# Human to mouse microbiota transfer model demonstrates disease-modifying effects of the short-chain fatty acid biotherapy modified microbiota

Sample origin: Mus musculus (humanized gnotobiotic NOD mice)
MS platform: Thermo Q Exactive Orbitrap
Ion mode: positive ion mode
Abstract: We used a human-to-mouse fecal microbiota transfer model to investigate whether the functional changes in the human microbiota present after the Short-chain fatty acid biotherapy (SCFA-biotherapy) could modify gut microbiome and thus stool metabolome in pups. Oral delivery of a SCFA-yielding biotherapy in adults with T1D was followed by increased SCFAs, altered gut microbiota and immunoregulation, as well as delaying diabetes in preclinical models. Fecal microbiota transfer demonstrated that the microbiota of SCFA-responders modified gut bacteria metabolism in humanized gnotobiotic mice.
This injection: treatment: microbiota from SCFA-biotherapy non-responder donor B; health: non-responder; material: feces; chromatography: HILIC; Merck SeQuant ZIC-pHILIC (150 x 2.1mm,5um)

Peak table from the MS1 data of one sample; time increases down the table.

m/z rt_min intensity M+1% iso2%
286.142 12.25 2.0e6 - -
341.147 12.25 1.8e6 - -
442.193 12.25 1.5e6 - -
379.208 12.25 1.3e6 - -
348.099 12.25 1.1e6 - -
397.136 12.27 2.5e6 - -
402.246 12.27 1.4e6 - -
273.119 12.27 1.0e6 - -
371.194 12.28 3.1e6 - -
233.064 12.28 2.9e6 - -
194.632 12.28 2.1e6 - -
591.767 12.28 1.2e6 - -
194.103 12.28 1.2e6 - -
222.077 12.28 1.1e6 - -
412.174 12.28 1.1e6 - -
388.256 12.30 5.2e6 17 -
374.240 12.30 3.6e6 - -
203.140 12.30 3.2e6 - -
254.150 12.30 3.1e6 - -
425.178 12.30 2.1e6 - -
317.085 12.30 1.2e6 - -
243.146 12.30 1.1e6 - -
289.153 12.31 4.8e6 12 -
447.160 12.31 1.5e6 - -
257.075 12.31 1.2e6 - -
241.130 12.33 3.6e6 - -
291.155 12.33 2.6e6 - -
258.097 12.34 3.8e6 - -
439.193 12.34 2.2e6 - -
274.141 12.34 2.0e6 - -
202.043 12.34 1.5e6 - -
476.330 12.34 1.2e6 - -
263.112 12.34 1.1e6 - -
339.154 12.36 2.4e6 - -
207.098 12.36 1.1e6 - -
383.043 12.36 1.0e6 - -
193.071 12.36 9.9e5 - -
193.090 12.37 5.3e6 - -
162.077 12.37 4.5e6 - -
340.162 12.37 2.6e6 - -
118.071 12.37 1.3e6 - -
413.155 12.39 2.1e6 - -
425.240 12.39 1.8e6 - -
118.095 12.39 1.6e6 - -
247.080 12.39 1.4e6 - -
409.182 12.40 5.1e6 16 -
371.144 12.40 1.8e6 - -
224.129 12.40 1.6e6 - -
402.151 12.40 1.1e6 - -
317.135 12.40 1.1e6 - -
118.080 12.40 1.0e6 - -
247.141 12.42 2.7e6 - -
407.105 12.42 2.5e6 - -
213.124 12.42 2.4e6 - -
461.175 12.42 1.8e6 - -
291.119 12.42 1.4e6 - -
339.116 12.42 1.3e6 - -
118.102 12.42 1.3e6 - -
262.093 12.42 1.2e6 - -
295.092 12.42 1.2e6 - -
211.106 12.43 3.3e6 - -
357.179 12.43 3.2e6 - -
216.124 12.43 2.3e6 - -
190.072 12.43 1.2e6 - -
398.146 12.43 1.1e6 - -
260.075 12.43 1.0e6 - -
152.057 12.45 2.6e6 - -
345.165 12.45 1.2e6 - -
513.101 12.45 1.1e6 - -
193.592 12.45 1.1e6 - -
148.097 12.46 3.1e6 - -
304.103 12.46 1.9e6 - -
253.155 12.46 1.8e6 - -
368.218 12.46 1.0e6 - -
465.212 12.46 9.8e5 - -
234.134 12.48 2.1e6 - -
147.121 12.48 2.1e6 - -
328.139 12.48 2.0e6 - -
284.125 12.48 1.1e6 - -
232.130 12.49 4.5e6 - -
403.183 12.49 3.9e6 - -
131.082 12.49 1.4e6 - -
180.102 12.49 1.1e6 - -
367.171 12.49 1.1e6 - -
230.064 12.49 1.1e6 - -
258.134 12.51 3.8e6 - -
214.072 12.51 2.5e6 - -
343.163 12.52 4.0e6 - -
240.123 12.52 3.6e6 - -
238.092 12.52 1.9e6 - -
367.150 12.52 1.7e6 - -
323.160 12.52 1.1e6 - -
267.134 12.54 1.0e6 - -
382.197 12.54 1.0e6 - -
314.172 12.54 1.0e6 - -
245.064 12.55 4.7e6 10 -
348.128 12.55 1.6e6 - -
307.092 12.55 1.5e6 - -
167.082 12.55 1.1e6 - -
283.142 12.55 1.0e6 - -
201.088 12.57 2.3e6 - -
200.176 12.57 1.5e6 - -
202.095 12.57 1.2e6 - -
116.062 12.58 3.1e6 - -
273.002 12.58 1.4e6 - -
187.059 12.58 1.1e6 - -
366.132 12.58 1.1e6 - -
116.084 12.60 3.4e6 - -
162.055 12.60 3.0e6 - -
341.134 12.60 1.3e6 - -
306.158 12.60 1.2e6 - -
185.088 12.60 1.1e6 - -
353.171 12.60 1.0e6 - -
383.155 12.61 2.8e6 - -
246.038 12.61 1.6e6 - -
473.285 12.61 1.6e6 - -
312.156 12.61 1.3e6 - -
427.245 12.61 1.2e6 - -
202.095 12.61 1.1e6 - -
340.124 12.61 1.1e6 - -
244.130 12.63 3.4e6 - -
316.101 12.63 3.1e6 - -
176.129 12.63 3.1e6 - -
219.134 12.63 2.7e6 - -
433.039 12.63 2.3e6 - -
380.182 12.63 2.0e6 - -
370.111 12.63 1.8e6 - -
359.163 12.63 1.7e6 - -
361.209 12.63 1.1e6 - -
308.161 12.63 1.1e6 - -
268.093 12.64 3.4e6 - -
292.139 12.64 3.3e6 - -
224.056 12.64 2.3e6 - -
306.138 12.64 1.5e6 - -
381.165 12.64 1.3e6 - -
345.179 12.64 1.1e6 - -
339.664 12.64 1.1e6 - -
331.149 12.64 1.0e6 - -
138.053 12.66 3.3e6 - -
302.136 12.66 3.2e6 - -
284.100 12.66 2.5e6 - -
231.134 12.66 1.8e6 - -
116.058 12.67 2.9e6 - -
117.068 12.67 2.5e6 - -
327.158 12.67 2.2e6 - -
295.126 12.67 1.6e6 - -
278.154 12.67 1.5e6 - -
390.188 12.67 1.4e6 - -
116.063 12.69 4.1e6 - -
289.139 12.69 3.7e6 - -
379.172 12.69 1.5e6 - -
229.155 12.69 1.3e6 - -
422.165 12.69 1.1e6 - -
299.136 12.70 3.1e6 - -
118.075 12.70 2.8e6 - -
171.096 12.70 1.8e6 - -
332.076 12.72 5.1e6 - -
255.107 12.72 3.0e6 - -
173.093 12.72 2.1e6 - -
245.114 12.72 1.9e6 - -
215.103 12.72 1.2e6 - -
306.081 12.72 9.9e5 - -
214.119 12.73 2.7e6 - -
257.137 12.73 2.0e6 - -
234.918 12.73 1.3e6 - -
172.072 12.73 1.0e6 - -
180.087 12.75 5.3e6 12 -
191.148 12.75 1.8e6 - -
340.187 12.75 1.8e6 - -
116.103 12.75 1.3e6 - -
375.140 12.76 3.4e6 - -
242.114 12.76 2.8e6 - -
259.092 12.76 2.8e6 - -
365.173 12.76 2.7e6 - -
240.108 12.76 2.4e6 - -
294.182 12.76 1.6e6 - -
223.082 12.76 1.4e6 - -
357.163 12.76 1.0e6 - -
240.134 12.78 2.9e6 - -
357.142 12.78 2.2e6 - -
168.947 12.78 2.0e6 - -
366.177 12.78 1.6e6 - -
418.197 12.78 1.3e6 - -
427.184 12.78 1.2e6 - -
273.118 12.79 3.4e6 - -
189.088 12.79 3.1e6 - -
398.157 12.79 2.1e6 - -
175.061 12.79 1.1e6 - -
347.180 12.79 1.1e6 - -
292.103 12.81 5.0e6 - -
192.087 12.81 4.7e6 - -
215.053 12.81 2.2e6 - -
337.162 12.81 1.6e6 - -
298.115 12.83 4.4e6 - -
347.229 12.83 2.0e6 - -
375.176 12.83 1.8e6 - -
397.122 12.83 1.8e6 - -
184.072 12.83 1.7e6 - -
186.113 12.83 1.6e6 - -
389.167 12.83 1.1e6 - -
472.281 12.84 3.9e6 - -
267.098 12.84 2.8e6 - -
391.186 12.84 2.5e6 - -
143.082 12.84 1.5e6 - -
411.224 12.84 1.5e6 - -
387.177 12.84 1.5e6 - -
228.098 12.84 1.4e6 - -
210.098 12.84 1.4e6 - -
255.146 12.84 1.3e6 - -
246.098 12.86 3.5e6 - -
322.672 12.86 2.1e6 40 -
210.113 12.86 1.8e6 - -
432.149 12.86 1.6e6 - -
320.102 12.86 1.2e6 - -
233.150 12.86 1.2e6 - -
422.250 12.86 1.1e6 - -
270.120 12.86 1.0e6 - -
317.219 12.87 3.0e6 - -
426.210 12.87 2.8e6 30 -
410.166 12.87 2.4e6 - -
226.082 12.87 1.8e6 - -
125.043 12.87 1.1e6 - -
325.138 12.89 1.1e6 - -
160.152 12.92 5.2e6 - -
160.161 12.92 4.0e6 - -
199.083 12.92 3.7e6 - -
174.088 12.92 3.5e6 - -
233.113 12.92 2.3e6 - -
311.160 12.92 2.0e6 - -
231.098 12.92 1.7e6 - -
393.188 12.92 1.2e6 - -
425.240 12.92 1.1e6 - -
238.129 12.92 1.1e6 - -
286.091 12.93 4.9e6 16 -
256.118 12.93 2.2e6 - -
237.097 12.93 1.7e6 - -
144.081 12.93 1.1e6 - -
402.245 12.93 1.0e6 - -
161.131 12.95 4.3e6 - -
352.161 12.95 1.8e6 - -
406.130 12.95 1.2e6 - -
374.144 12.95 1.0e6 - -
269.113 12.96 3.9e6 - -
129.102 12.96 2.0e6 - -
221.122 12.96 1.2e6 - -
364.199 12.98 4.9e6 - -
234.078 12.98 4.1e6 - -
475.326 12.98 3.8e6 - -
203.103 12.98 2.7e6 - -
161.092 12.98 2.4e6 - -
202.108 12.98 2.1e6 - -
275.074 12.98 1.6e6 - -
329.085 12.98 1.2e6 - -
288.144 12.98 1.1e6 - -
350.145 12.98 1.0e6 - -
324.130 12.99 3.2e6 - -
350.096 12.99 2.4e6 - -
701.494 12.99 2.0e6 53 -
146.098 12.99 1.9e6 - -
88.076 12.99 1.4e6 - -
291.139 12.99 1.0e6 - -
470.188 13.01 4.5e6 - -
218.139 13.01 3.1e6 - -
226.046 13.01 2.8e6 - -
163.116 13.01 1.8e6 - -
273.108 13.01 1.3e6 - -
345.046 13.01 1.3e6 - -
234.109 13.01 1.1e6 - -
204.064 13.02 2.6e6 - -
204.098 13.02 2.6e6 - -
356.157 13.02 2.5e6 - -
323.064 13.02 2.4e6 - -
332.193 13.02 1.6e6 - -
261.109 13.02 1.4e6 - -
229.119 13.02 1.4e6 - -
397.161 13.02 1.1e6 - -
123.044 13.04 5.1e6 - -
227.064 13.04 3.8e6 - -
160.082 13.04 1.9e6 - -
248.027 13.04 1.7e6 - -
329.171 13.04 1.4e6 - -
319.162 13.04 1.1e6 - -
275.136 13.05 3.2e6 - -
417.188 13.05 1.3e6 - -
169.059 13.05 1.2e6 - -
355.150 13.05 1.1e6 - -
200.092 13.05 1.1e6 - -
192.109 13.07 3.2e6 - -
119.049 13.07 2.4e6 - -
302.122 13.07 1.3e6 - -
144.102 13.07 1.0e6 - -
147.077 13.08 1.9e6 - -
265.112 13.08 1.2e6 - -
471.192 13.08 1.2e6 - -
309.139 13.08 1.1e6 - -
231.145 13.10 3.3e6 - -
147.044 13.10 2.6e6 - -
298.102 13.10 2.5e6 - -
188.103 13.10 2.1e6 - -
254.124 13.10 1.1e6 - -
347.125 13.11 3.2e6 - -
225.037 13.11 1.4e6 - -
345.179 13.11 1.3e6 - -
335.135 13.11 1.2e6 - -
287.124 13.13 3.0e6 - -
415.171 13.13 1.7e6 - -
348.145 13.13 1.6e6 - -
418.197 13.13 1.6e6 - -
385.172 13.13 1.0e6 - -
202.096 13.14 1.7e6 - -
336.092 13.14 1.6e6 - -
127.069 13.14 1.3e6 - -
167.057 13.14 1.1e6 - -
220.082 13.16 3.3e6 - -
198.077 13.16 2.2e6 - -
283.166 13.16 1.8e6 - -
188.036 13.17 2.9e6 - -
390.107 13.17 1.7e6 - -
260.149 13.17 1.5e6 - -
400.172 13.19 1.8e6 - -
302.087 13.19 1.5e6 - -
430.158 13.19 1.3e6 - -
357.179 13.20 4.6e6 15 -
349.111 13.20 1.9e6 - -
172.067 13.20 1.7e6 - -
168.050 13.20 1.1e6 - -
148.043 13.20 1.0e6 - -
280.212 13.20 9.9e5 - -
244.118 13.22 1.9e6 - -
305.085 13.22 1.7e6 - -
321.148 13.22 1.2e6 - -
180.078 13.22 1.1e6 - -
176.112 13.23 1.2e6 - -
313.115 13.23 1.1e6 - -
314.146 13.25 1.8e6 - -
408.118 13.25 1.6e6 - -
239.151 13.25 1.5e6 - -
259.113 13.25 1.5e6 - -
190.119 13.26 3.5e6 - -
301.103 13.26 2.1e6 - -
286.177 13.26 1.3e6 - -
187.072 13.28 1.4e6 - -
197.090 13.30 2.8e6 - -
256.093 13.30 2.3e6 - -
340.187 13.30 1.1e6 - -
290.150 13.30 1.1e6 - -
374.240 13.31 5.3e6 20 -
267.135 13.31 4.0e6 - -
194.103 13.31 2.6e6 - -
253.155 13.31 1.6e6 - -
187.624 13.31 1.6e6 - -
401.168 13.31 1.2e6 - -
298.150 13.31 1.0e6 - -
362.144 13.33 2.9e6 - -
380.182 13.33 2.8e6 40 -
450.124 13.33 1.0e6 - -
336.129 13.34 1.3e6 - -
376.123 13.34 1.2e6 - -
310.114 13.36 2.8e6 - -
233.064 13.36 1.0e6 - -
285.157 13.37 1.6e6 - -
319.151 13.39 2.8e6 - -
400.241 13.39 1.8e6 - -
599.858 13.39 1.4e6 - -
329.147 13.39 1.2e6 - -
211.606 13.40 1.8e6 - -
281.112 13.40 1.2e6 - -
464.254 13.42 3.7e6 - -
401.203 13.42 1.0e6 - -
296.100 13.43 4.4e6 - -
192.124 13.43 3.7e6 - -
292.155 13.43 1.5e6 - -
332.096 13.43 1.2e6 - -
386.166 13.45 1.4e6 - -
217.155 13.45 1.4e6 - -
318.082 13.45 1.2e6 - -
240.123 13.45 1.1e6 - -
347.158 13.46 1.8e6 - -
247.093 13.46 1.4e6 - -
351.130 13.46 1.2e6 - -
297.120 13.48 1.7e6 - -
144.066 13.48 1.0e6 - -
209.619 13.48 1.0e6 - -
255.146 13.49 3.9e6 - -
339.155 13.49 1.0e6 - -
335.145 13.51 2.1e6 - -
294.145 13.51 1.3e6 - -
332.133 13.52 3.8e6 24 -
360.166 13.52 3.7e6 - -
296.161 13.52 2.9e6 - -
351.158 13.52 2.0e6 - -
232.082 13.52 1.6e6 - -
333.214 13.52 1.5e6 - -
272.161 13.52 1.3e6 - -
355.187 13.52 1.2e6 - -
465.256 13.52 1.1e6 - -
219.135 13.52 1.1e6 - -
354.203 13.52 1.0e6 - -
436.241 13.54 2.7e6 24 -
346.198 13.54 1.7e6 - -
